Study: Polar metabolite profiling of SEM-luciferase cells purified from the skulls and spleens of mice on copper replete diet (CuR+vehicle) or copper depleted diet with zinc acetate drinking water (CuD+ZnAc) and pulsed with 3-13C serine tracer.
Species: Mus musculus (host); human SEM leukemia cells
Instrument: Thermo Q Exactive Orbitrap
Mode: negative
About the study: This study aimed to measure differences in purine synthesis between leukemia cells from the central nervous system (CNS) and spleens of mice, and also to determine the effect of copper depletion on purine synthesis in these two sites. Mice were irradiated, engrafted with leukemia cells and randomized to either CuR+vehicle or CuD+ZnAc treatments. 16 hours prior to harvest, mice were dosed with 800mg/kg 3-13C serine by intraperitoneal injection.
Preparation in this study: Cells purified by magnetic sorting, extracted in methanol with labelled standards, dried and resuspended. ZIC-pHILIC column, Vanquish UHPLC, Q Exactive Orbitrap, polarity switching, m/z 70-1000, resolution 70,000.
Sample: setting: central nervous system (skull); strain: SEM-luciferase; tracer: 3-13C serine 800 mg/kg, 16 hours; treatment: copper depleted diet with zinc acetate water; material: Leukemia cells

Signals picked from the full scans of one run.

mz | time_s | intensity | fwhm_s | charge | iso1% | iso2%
153.991 | 392 | 2.9e5 | 24 | - | - | -
197.984 | 394 | 8.1e5 | 8 | - | - | -
131.035 | 394 | 7.3e5 | 39 | - | - | -
229.036 | 394 | 4.7e5 | 38 | - | - | -
132.031 | 394 | 2.9e5 | 33 | - | - | -
191.057 | 394 | 2.6e5 | 8 | - | - | -
394.932 | 394 | 2.5e5 | 8 | - | - | -
459.061 | 394 | 2.3e5 | 9 | - | - | -
82.030 | 394 | 2.0e5 | 22 | - | - | -
394.945 | 395 | 4.9e5 | 21 | - | - | -
405.050 | 395 | 2.9e5 | 13 | - | - | -
159.067 | 395 | 2.7e5 | 23 | - | - | -
334.999 | 395 | 2.5e5 | 13 | - | - | -
213.002 | 395 | 2.5e5 | 9 | - | - | -
153.992 | 395 | 2.5e5 | 13 | - | - | -
373.024 | 395 | 2.2e5 | 20 | - | - | -
342.046 | 395 | 2.2e5 | 11 | - | - | -
215.057 | 395 | 2.1e5 | 16 | - | - | -
249.062 | 396 | 8.1e5 | 49 | - | - | -
331.049 | 396 | 7.1e5 | 21 | - | - | -
145.051 | 396 | 4.6e5 | 36 | - | - | -
325.999 | 396 | 4.6e5 | 18 | - | - | -
223.047 | 396 | 3.8e5 | 26 | - | - | -
425.059 | 396 | 2.8e5 | 14 | - | - | -
377.074 | 396 | 2.4e5 | 14 | - | - | -
404.046 | 396 | 2.3e5 | 16 | - | - | -
403.094 | 396 | 1.8e5 | 8 | - | - | -
383.116 | 397 | 4.4e6 | 17 | 1 | 21 | -
405.086 | 397 | 1.0e6 | 25 | - | - | -
361.079 | 397 | 8.7e5 | 26 | - | - | -
327.181 | 397 | 4.2e5 | 69 | - | - | -
381.033 | 397 | 4.0e5 | 69 | - | - | -
80.012 | 397 | 3.8e5 | 39 | - | - | -
289.058 | 397 | 3.6e5 | 24 | - | - | -
337.332 | 397 | 3.4e5 | 48 | - | - | -
243.063 | 398 | 5.6e5 | 20 | - | - | -
194.992 | 398 | 4.5e5 | 39 | - | - | -
216.979 | 398 | 2.6e5 | 15 | - | - | -
251.998 | 398 | 2.5e5 | 8 | - | - | -
99.009 | 399 | 3.2e6 | 7 | - | - | -
111.020 | 399 | 3.1e6 | 15 | 1 | 8 | -
123.902 | 399 | 1.3e6 | 62 | - | - | -
382.064 | 399 | 7.6e5 | 30 | - | - | -
107.037 | 399 | 7.0e5 | 20 | - | - | -
152.981 | 399 | 5.6e5 | 36 | - | - | -
245.115 | 399 | 4.3e5 | 13 | - | - | -
98.025 | 399 | 3.9e5 | 44 | - | - | -
229.997 | 399 | 2.9e5 | 15 | - | - | -
578.933 | 399 | 2.8e5 | 14 | - | - | -
408.048 | 399 | 2.8e5 | 24 | - | - | -
404.090 | 399 | 2.7e5 | 9 | - | - | -
584.979 | 399 | 2.6e5 | 10 | - | - | -
129.056 | 399 | 2.4e5 | 29 | - | - | -
91.030 | 399 | 1.8e5 | 11 | - | - | -
242.177 | 400 | 1.2e6 | 68 | - | - | -
253.094 | 400 | 1.1e6 | 17 | - | - | -
151.997 | 400 | 1.0e6 | 24 | - | - | -
132.057 | 400 | 4.7e5 | 17 | - | - | -
265.149 | 400 | 4.2e5 | 60 | - | - | -
391.090 | 400 | 4.1e5 | 34 | - | - | -
129.031 | 400 | 3.1e5 | 23 | - | - | -
297.154 | 402 | 2.1e6 | 68 | - | - | -
297.884 | 402 | 1.7e6 | 54 | - | - | -
293.177 | 402 | 1.5e6 | 70 | - | - | -
172.958 | 402 | 7.9e5 | 10 | - | - | -
165.020 | 402 | 5.4e5 | 71 | - | - | -
341.197 | 402 | 3.1e5 | 28 | - | - | -
295.886 | 403 | 2.0e6 | 60 | - | - | -
359.050 | 403 | 2.0e6 | 12 | 1 | 14 | -
173.094 | 403 | 9.4e5 | 15 | - | - | -
379.071 | 403 | 6.8e5 | 17 | - | - | -
331.068 | 403 | 6.1e5 | 22 | - | - | -
377.060 | 403 | 4.9e5 | 10 | - | - | -
247.995 | 403 | 3.5e5 | 18 | - | - | -
263.042 | 403 | 3.4e5 | 17 | - | - | -
215.033 | 403 | 2.7e5 | 8 | - | - | -
136.992 | 403 | 2.6e5 | 24 | - | - | -
164.039 | 404 | 1.6e6 | 15 | - | - | -
205.160 | 404 | 1.1e6 | 62 | - | - | -
562.996 | 404 | 6.4e5 | 10 | - | - | -
167.018 | 404 | 3.9e5 | 11 | - | - | -
241.218 | 404 | 3.1e5 | 33 | - | - | -
189.052 | 404 | 3.0e5 | 31 | - | - | -
394.932 | 404 | 2.6e5 | 9 | - | - | -
140.036 | 404 | 2.4e5 | 7 | - | - | -
167.014 | 404 | 2.2e5 | 6 | - | - | -
81.046 | 404 | 2.1e5 | 12 | - | - | -
248.974 | 405 | 2.9e6 | 130 | - | - | -
336.329 | 405 | 1.4e6 | 56 | - | - | -
100.986 | 405 | 1.0e6 | 55 | - | - | -
323.080 | 405 | 7.8e5 | 26 | - | - | -
455.083 | 405 | 6.1e5 | 12 | - | - | -
390.050 | 405 | 4.4e5 | 32 | - | - | -
389.075 | 405 | 3.4e5 | 26 | - | - | -
135.971 | 405 | 3.3e5 | 39 | - | - | -
212.018 | 405 | 3.0e5 | 23 | - | - | -
267.073 | 405 | 2.8e5 | 14 | - | - | -
849.611 | 405 | 2.5e5 | 9 | - | - | -
317.017 | 405 | 2.0e5 | 8 | - | - | -
433.081 | 406 | 1.3e6 | 11 | - | - | -
351.075 | 406 | 1.2e6 | 11 | - | - | -
395.065 | 406 | 7.6e5 | 11 | - | - | -
313.166 | 406 | 4.7e5 | 61 | - | - | -
432.085 | 406 | 4.6e5 | 8 | - | - | -
350.079 | 406 | 3.4e5 | 7 | - | - | -
379.090 | 406 | 3.3e5 | 41 | - | - | -
125.995 | 406 | 2.5e5 | 21 | - | - | -
173.082 | 407 | 8.8e5 | 18 | - | - | -
76.970 | 407 | 8.3e5 | 56 | - | - | -
137.941 | 407 | 6.9e5 | 60 | - | - | -
86.025 | 407 | 5.7e5 | 54 | - | - | -
125.900 | 407 | 5.0e5 | 18 | - | - | -
201.052 | 407 | 3.8e5 | 16 | - | - | -
362.043 | 408 | 1.7e6 | 26 | - | - | -
168.019 | 408 | 4.8e5 | 17 | - | - | -
226.182 | 408 | 4.6e5 | 48 | - | - | -
161.046 | 408 | 3.4e5 | 38 | - | - | -
101.036 | 408 | 2.9e5 | 15 | - | - | -
355.053 | 410 | 4.4e6 | 40 | 1 | 13 | -
365.055 | 410 | 1.9e6 | 28 | - | - | -
349.015 | 410 | 1.1e6 | 16 | - | - | -
485.021 | 410 | 6.6e5 | 15 | - | - | -
364.056 | 410 | 6.0e5 | 59 | - | - | -
362.055 | 410 | 5.5e5 | 37 | - | - | -
298.158 | 410 | 4.5e5 | 62 | - | - | -
171.140 | 410 | 3.2e5 | 37 | - | - | -
847.596 | 410 | 2.5e5 | 9 | - | - | -
367.070 | 411 | 3.3e6 | 15 | - | - | -
808.125 | 411 | 1.9e6 | 17 | - | - | -
366.074 | 411 | 8.2e5 | 18 | - | - | -
277.038 | 411 | 7.5e5 | 20 | - | - | -
272.023 | 411 | 5.8e5 | 31 | - | - | -
163.032 | 411 | 5.4e5 | 8 | - | - | -
353.037 | 411 | 4.8e5 | 30 | - | - | -
435.056 | 411 | 4.6e5 | 21 | - | - | -
171.067 | 411 | 2.9e5 | 30 | - | - | -
155.035 | 411 | 2.8e5 | 17 | - | - | -
403.557 | 412 | 4.5e6 | 17 | 2 | 40 | -
184.962 | 412 | 1.2e6 | 17 | - | - | -
221.083 | 412 | 6.5e5 | 72 | - | - | -
227.202 | 412 | 5.8e5 | 21 | - | - | -
369.086 | 412 | 5.8e5 | 15 | - | - | -
383.066 | 412 | 5.4e5 | 14 | - | - | -
382.552 | 412 | 5.3e5 | 15 | - | - | -
245.056 | 412 | 4.9e5 | 7 | - | - | -
495.081 | 412 | 3.7e5 | 32 | - | - | -
361.059 | 412 | 3.4e5 | 23 | - | - | -
101.061 | 412 | 3.1e5 | 45 | - | - | -
227.005 | 412 | 2.2e5 | 13 | - | - | -
563.044 | 413 | 2.1e6 | 14 | - | - | -
80.965 | 413 | 2.0e6 | 40 | - | - | -
185.969 | 413 | 1.6e6 | 23 | - | - | -
396.971 | 413 | 1.3e6 | 20 | - | - | -
134.048 | 413 | 1.3e6 | 96 | - | - | -
331.055 | 413 | 1.1e6 | 14 | - | - | -
258.024 | 413 | 1.0e6 | 17 | - | - | -
198.986 | 413 | 8.2e5 | 25 | - | - | -
256.237 | 413 | 7.7e5 | 69 | - | - | -
403.030 | 413 | 6.9e5 | 23 | - | - | -
305.025 | 413 | 6.5e5 | 17 | - | - | -
322.003 | 413 | 6.4e5 | 25 | - | - | -
293.069 | 413 | 5.9e5 | 9 | - | - | -
379.032 | 413 | 5.0e5 | 15 | - | - | -
458.070 | 413 | 3.9e5 | 24 | - | - | -
375.036 | 413 | 3.9e5 | 15 | - | - | -
126.969 | 413 | 3.4e5 | 17 | - | - | -
321.065 | 413 | 3.4e5 | 40 | - | - | -
114.476 | 413 | 3.1e5 | 11 | - | - | -
297.244 | 413 | 3.0e5 | 22 | - | - | -
165.048 | 413 | 2.9e5 | 6 | - | - | -
359.025 | 413 | 2.7e5 | 6 | - | - | -
84.009 | 413 | 2.6e5 | 44 | - | - | -
199.983 | 414 | 4.1e6 | 64 | 1 | 9 | -
339.075 | 414 | 4.0e6 | 28 | 1 | 17 | -
381.050 | 414 | 2.4e6 | 28 | 1 | 16 | -
267.026 | 414 | 2.0e6 | 21 | - | - | -
254.699 | 414 | 1.9e6 | 18 | 3 | 28 | -
413.073 | 414 | 1.6e6 | 14 | - | - | -
189.022 | 414 | 1.4e6 | 6 | - | - | -
457.053 | 414 | 8.8e5 | 14 | - | - | -
536.047 | 414 | 8.6e5 | 11 | - | - | -
291.054 | 414 | 8.2e5 | 37 | - | - | -
141.020 | 414 | 8.1e5 | 8 | - | - | -
809.128 | 414 | 6.9e5 | 15 | 1 | 54 | -
78.959 | 414 | 6.4e5 | 10 | - | - | -
585.026 | 414 | 6.2e5 | 15 | - | - | -
294.180 | 414 | 5.7e5 | 16 | - | - | -
380.053 | 414 | 5.5e5 | 23 | - | - | -
380.066 | 414 | 4.6e5 | 30 | - | - | -
108.004 | 414 | 4.6e5 | 33 | - | - | -
368.074 | 414 | 4.5e5 | 15 | - | - | -
125.900 | 414 | 4.4e5 | 10 | - | - | -
125.007 | 414 | 4.2e5 | 23 | - | - | -
233.048 | 414 | 4.1e5 | 22 | - | - | -
185.007 | 414 | 3.6e5 | 15 | - | - | -
160.062 | 414 | 3.5e5 | 16 | - | - | -
563.951 | 414 | 3.0e5 | 9 | - | - | -
327.058 | 415 | 3.2e6 | 34 | - | - | -
491.095 | 415 | 2.4e6 | 11 | - | - | -
353.055 | 415 | 1.9e6 | 38 | 1 | 16 | -
229.959 | 415 | 1.1e6 | 29 | - | - | -
437.072 | 415 | 1.0e6 | 29 | - | - | -
341.020 | 415 | 9.3e5 | 24 | - | - | -
403.063 | 415 | 8.5e5 | 20 | - | - | -
249.043 | 415 | 6.4e5 | 39 | - | - | -
369.014 | 415 | 5.3e5 | 22 | - | - | -
96.978 | 415 | 5.3e5 | 46 | - | - | -
331.030 | 415 | 2.9e5 | 23 | - | - | -
350.018 | 415 | 2.8e5 | 8 | - | - | -
201.078 | 415 | 2.3e5 | 14 | - | - | -
336.063 | 417 | 2.4e6 | 26 | - | - | -
263.059 | 417 | 1.9e6 | 31 | - | - | -
157.012 | 417 | 1.4e6 | 20 | - | - | -
154.964 | 417 | 1.1e6 | 18 | - | - | -
529.001 | 417 | 9.8e5 | 14 | - | - | -
322.995 | 417 | 7.2e5 | 21 | - | - | -
244.028 | 417 | 6.6e5 | 28 | - | - | -
513.077 | 417 | 6.4e5 | 14 | - | - | -
197.997 | 417 | 6.0e5 | 26 | - | - | -
606.976 | 417 | 5.9e5 | 16 | - | - | -
108.992 | 417 | 5.0e5 | 24 | - | - | -
74.007 | 417 | 5.0e5 | 20 | - | - | -
634.992 | 417 | 4.6e5 | 14 | - | - | -
509.020 | 417 | 4.1e5 | 20 | - | - | -
130.051 | 417 | 4.1e5 | 26 | - | - | -
503.006 | 417 | 3.9e5 | 23 | - | - | -
124.994 | 417 | 3.5e5 | 22 | - | - | -
129.031 | 417 | 3.3e5 | 16 | - | - | -
290.058 | 417 | 3.3e5 | 10 | - | - | -
397.017 | 417 | 3.0e5 | 6 | - | - | -
131.024 | 417 | 2.8e5 | 18 | - | - | -
139.994 | 417 | 2.5e5 | 29 | - | - | -
170.995 | 417 | 2.4e5 | 11 | - | - | -
308.068 | 418 | 3.2e6 | 30 | - | - | -
338.974 | 418 | 1.6e6 | 22 | - | - | -
138.969 | 418 | 1.2e6 | 20 | - | - | -
641.020 | 418 | 1.1e6 | 22 | 1 | 38 | -
431.059 | 418 | 9.8e5 | 18 | - | - | -
163.018 | 418 | 6.8e5 | 7 | - | - | -
197.978 | 418 | 6.8e5 | 39 | - | - | -
376.051 | 418 | 6.3e5 | 23 | - | - | -
564.047 | 418 | 6.2e5 | 15 | - | - | -
394.940 | 418 | 5.5e5 | 7 | - | - | -
299.063 | 418 | 4.7e5 | 20 | - | - | -
567.051 | 418 | 4.7e5 | 11 | - | - | -
449.076 | 418 | 4.3e5 | 39 | - | - | -
481.024 | 418 | 3.9e5 | 17 | - | - | -
156.002 | 418 | 3.5e5 | 31 | - | - | -
291.084 | 418 | 3.5e5 | 22 | - | - | -
151.994 | 418 | 3.5e5 | 25 | - | - | -
479.035 | 418 | 3.3e5 | 9 | - | - | -
142.963 | 418 | 2.3e5 | 16 | - | - | -
351.056 | 418 | 2.2e5 | 5 | - | - | -
281.058 | 419 | 1.2e6 | 20 | - | - | -
349.040 | 419 | 8.1e5 | 20 | - | - | -
163.018 | 419 | 6.6e5 | 10 | - | - | -
100.041 | 419 | 5.7e5 | 25 | - | - | -
348.056 | 419 | 5.6e5 | 15 | - | - | -
313.024 | 419 | 5.0e5 | 26 | - | - | -
347.027 | 419 | 2.4e5 | 18 | - | - | -
247.027 | 419 | 2.2e5 | 15 | - | - | -
329.074 | 420 | 4.0e5 | 16 | - | - | -
134.988 | 421 | 4.6e5 | 16 | - | - | -
136.994 | 421 | 3.3e5 | 38 | - | - | -
335.064 | 421 | 2.1e5 | 14 | - | - | -
365.994 | 422 | 1.8e6 | 26 | - | - | -
338.079 | 422 | 9.5e5 | 25 | - | - | -
328.062 | 422 | 4.4e5 | 29 | - | - | -
129.056 | 422 | 3.7e5 | 23 | - | - | -
124.994 | 422 | 3.4e5 | 12 | - | - | -
162.969 | 422 | 2.0e5 | 8 | - | - | -
307.068 | 423 | 5.9e5 | 23 | - | - | -
125.901 | 423 | 4.1e5 | 8 | - | - | -
405.009 | 423 | 3.4e5 | 20 | - | - | -
153.031 | 423 | 2.7e5 | 12 | - | - | -
352.095 | 423 | 2.0e5 | 13 | - | - | -
166.055 | 425 | 1.4e6 | 21 | - | - | -
312.173 | 425 | 1.3e6 | 75 | - | - | -
128.983 | 425 | 8.7e5 | 29 | - | - | -
163.077 | 425 | 4.1e5 | 64 | - | - | -
287.041 | 425 | 3.3e5 | 18 | - | - | -
194.992 | 425 | 3.1e5 | 12 | - | - | -
315.034 | 425 | 2.9e5 | 17 | - | - | -
193.036 | 425 | 2.5e5 | 9 | - | - | -
459.055 | 425 | 2.3e5 | 7 | - | - | -
116.072 | 426 | 4.4e6 | 9 | - | - | -
88.041 | 426 | 2.3e6 | 28 | - | - | -
100.988 | 426 | 2.6e5 | 17 | - | - | -
226.040 | 427 | 6.7e5 | 33 | - | - | -
352.058 | 427 | 5.0e5 | 22 | - | - | -
352.070 | 427 | 2.5e5 | 7 | - | - | -
231.990 | 428 | 2.9e5 | 10 | - | - | -
135.026 | 429 | 8.7e5 | 18 | - | - | -
95.980 | 429 | 6.4e5 | 59 | - | - | -
148.994 | 429 | 3.7e5 | 12 | - | - | -
261.981 | 429 | 2.6e5 | 8 | - | - | -
127.004 | 430 | 1.2e6 | 5 | - | - | -
88.004 | 430 | 1.2e6 | 57 | - | - | -
353.091 | 430 | 8.8e5 | 16 | - | - | -
171.007 | 430 | 5.2e5 | 32 | - | - | -
128.011 | 430 | 3.1e5 | 13 | - | - | -
154.015 | 431 | 4.1e6 | 22 | 1 | 9 | -
334.059 | 431 | 4.7e5 | 36 | - | - | -
252.056 | 431 | 4.4e5 | 34 | - | - | -
333.046 | 431 | 3.0e5 | 9 | - | - | -
140.036 | 431 | 3.0e5 | 13 | - | - | -
435.079 | 431 | 1.9e5 | 7 | - | - | -
296.989 | 433 | 1.6e6 | 14 | 1 | 17 | 59
330.062 | 433 | 1.4e6 | 14 | - | - | -
135.025 | 433 | 1.1e6 | 30 | - | - | -
136.004 | 433 | 1.1e6 | 18 | - | - | -
325.096 | 433 | 5.9e5 | 21 | - | - | -
247.995 | 433 | 5.4e5 | 17 | - | - | -
249.992 | 433 | 3.4e5 | 7 | - | - | -
341.976 | 433 | 3.4e5 | 15 | - | - | -
98.025 | 433 | 3.3e5 | 14 | - | - | -
74.962 | 433 | 1.9e5 | 9 | - | - | -
294.992 | 434 | 3.1e6 | 14 | - | - | -
157.037 | 434 | 3.0e6 | 20 | - | - | -
288.998 | 434 | 2.4e6 | 20 | - | - | -
421.077 | 434 | 1.5e6 | 17 | - | - | -
192.989 | 434 | 1.0e6 | 15 | - | - | -
290.993 | 434 | 8.8e5 | 14 | - | - | -
220.984 | 434 | 8.1e5 | 14 | - | - | -
391.069 | 434 | 6.7e5 | 21 | - | - | -
145.061 | 434 | 4.5e5 | 5 | - | - | -
366.972 | 434 | 3.7e5 | 60 | - | - | -
134.988 | 434 | 3.7e5 | 18 | - | - | -
114.031 | 434 | 3.2e5 | 15 | - | - | -
303.003 | 435 | 1.5e6 | 13 | - | - | -
664.121 | 435 | 8.7e5 | 13 | 1 | 31 | -
232.984 | 435 | 6.8e5 | 13 | - | - | -
341.074 | 435 | 6.0e5 | 24 | - | - | -
194.986 | 435 | 5.3e5 | 9 | - | - | -
347.955 | 435 | 3.2e5 | 8 | - | - | -
331.556 | 435 | 2.8e5 | 7 | - | - | -
354.058 | 435 | 2.7e5 | 8 | - | - | -
84.009 | 435 | 2.6e5 | 6 | - | - | -
219.046 | 436 | 6.9e5 | 22 | - | - | -
135.073 | 436 | 2.9e5 | 10 | - | - | -
217.049 | 437 | 2.0e6 | 16 | - | - | -
320.094 | 437 | 6.9e5 | 9 | - | - | -
202.973 | 437 | 6.0e5 | 11 | - | - | -
305.000 | 437 | 4.7e5 | 10 | - | - | -
193.014 | 437 | 3.9e5 | 7 | - | - | -
132.868 | 438 | 2.8e6 | 31 | - | - | -
158.994 | 438 | 1.1e6 | 31 | - | - | -
305.016 | 438 | 9.0e5 | 18 | - | - | -
320.052 | 438 | 7.9e5 | 11 | - | - | -
343.053 | 438 | 5.0e5 | 20 | - | - | -
239.004 | 438 | 3.5e5 | 8 | - | - | -
175.017 | 440 | 1.9e6 | 9 | - | - | -
311.063 | 440 | 1.9e6 | 13 | - | - | -
134.865 | 440 | 1.6e6 | 24 | - | - | -
319.032 | 440 | 1.1e6 | 32 | - | - | -
135.072 | 440 | 3.7e5 | 21 | - | - | -
154.994 | 440 | 3.1e5 | 13 | - | - | -
382.966 | 441 | 4.9e5 | 5 | - | - | -
339.058 | 442 | 4.5e6 | 23 | 1 | 13 | -
71.014 | 442 | 3.6e6 | 8 | - | - | -
213.982 | 442 | 2.4e6 | 93 | - | - | -
145.005 | 442 | 1.9e6 | 9 | - | - | -
318.053 | 442 | 1.6e6 | 18 | - | - | -
189.005 | 442 | 1.4e6 | 20 | - | - | -
185.010 | 442 | 1.2e6 | 16 | - | - | -
288.042 | 442 | 1.2e6 | 9 | - | - | -
106.041 | 442 | 1.1e6 | 8 | - | - | -
136.863 | 442 | 7.5e5 | 21 | - | - | -
170.010 | 442 | 5.5e5 | 17 | - | - | -
117.020 | 443 | 2.8e6 | 99 | - | - | -
160.992 | 443 | 2.7e6 | 17 | - | - | -
94.925 | 443 | 2.6e6 | 10 | - | - | -
317.033 | 443 | 1.7e6 | 19 | - | - | -
170.834 | 443 | 1.6e6 | 16 | - | - | -
218.031 | 443 | 1.4e6 | 15 | - | - | -
116.983 | 443 | 1.2e6 | 5 | - | - | -
338.046 | 443 | 9.9e5 | 27 | - | - | -
323.044 | 443 | 8.4e5 | 25 | - | - | -
229.977 | 443 | 8.1e5 | 87 | - | - | -
127.999 | 443 | 7.5e5 | 41 | - | - | -
211.987 | 443 | 6.4e5 | 14 | - | - | -
385.064 | 443 | 6.3e5 | 14 | - | - | -
108.902 | 443 | 5.3e5 | 20 | - | - | -
316.037 | 443 | 5.3e5 | 17 | - | - | -
250.029 | 443 | 4.7e5 | 17 | - | - | -
363.095 | 443 | 4.1e5 | 57 | - | - | -
107.037 | 443 | 3.7e5 | 7 | - | - | -
210.990 | 443 | 3.6e5 | 15 | - | - | -
92.928 | 444 | 4.1e6 | 23 | - | - | -
148.034 | 444 | 8.5e5 | 86 | - | - | -
275.055 | 444 | 8.0e5 | 17 | - | - | -
168.837 | 444 | 7.4e5 | 15 | - | - | -
172.831 | 444 | 6.4e5 | 14 | - | - | -
200.021 | 444 | 6.3e5 | 13 | - | - | -
346.048 | 444 | 5.5e5 | 20 | - | - | -
248.055 | 444 | 5.0e5 | 15 | - | - | -
393.050 | 444 | 4.8e5 | 17 | - | - | -
145.006 | 445 | 3.6e6 | 10 | - | - | -
246.058 | 445 | 1.2e6 | 29 | - | - | -
88.988 | 445 | 9.8e5 | 53 | - | - | -
